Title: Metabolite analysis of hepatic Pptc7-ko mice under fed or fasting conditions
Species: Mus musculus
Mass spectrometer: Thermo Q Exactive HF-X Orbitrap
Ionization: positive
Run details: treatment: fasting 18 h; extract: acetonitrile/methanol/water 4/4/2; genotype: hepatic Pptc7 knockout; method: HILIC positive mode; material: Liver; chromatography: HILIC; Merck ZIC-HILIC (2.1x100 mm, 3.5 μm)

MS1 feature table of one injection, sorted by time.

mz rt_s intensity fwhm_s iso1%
430.8857 1246 6.6e5 194 -
508.8631 1246 3.2e5 235 -
268.1035 1246 2.8e5 32 -
132.0767 1247 2.9e5 22 -
139.0575 1250 3.6e5 20 -
149.0231 1251 2.9e5 132 12
301.1404 1252 6.9e5 22 17
310.2346 1252 4.3e5 234 -
74.0970 1255 2.1e6 513 -
96.0448 1255 4.8e5 151 -
298.1867 1263 6.0e5 30 15
173.0782 1263 4.9e5 426 -
413.2654 1263 2.9e5 15 28
113.1075 1268 2.8e5 196 -
128.9534 1270 3.8e5 40 -
288.2890 1271 1.6e6 11 19
316.3203 1271 5.8e5 10 -
332.3304 1272 1.7e6 14 26
274.2734 1272 1.4e6 16 17
302.3047 1272 6.1e5 13 19
90.0917 1272 4.8e5 3 -
256.2993 1273 6.2e5 11 19
244.2631 1274 5.7e5 16 18
258.2787 1274 4.0e5 16 -
313.2841 1274 3.4e5 14 -
230.2474 1274 8.7e5 19 15
124.0869 1276 4.7e5 25 -
96.0448 1276 4.3e5 93 -
118.1227 1276 2.9e5 256 -
708.5102 1279 3.1e6 16 47
680.4790 1279 3.1e6 16 44
721.5056 1279 1.5e6 16 49
701.4082 1279 9.1e5 17 50
750.5208 1279 5.2e5 16 54
607.3902 1279 3.2e5 15 40
726.4608 1279 8.6e5 16 51
124.0869 1279 4.8e5 5 -
512.5031 1283 4.3e5 17 -
120.0808 1290 4.3e5 99 -
540.5342 1292 3.5e5 28 40
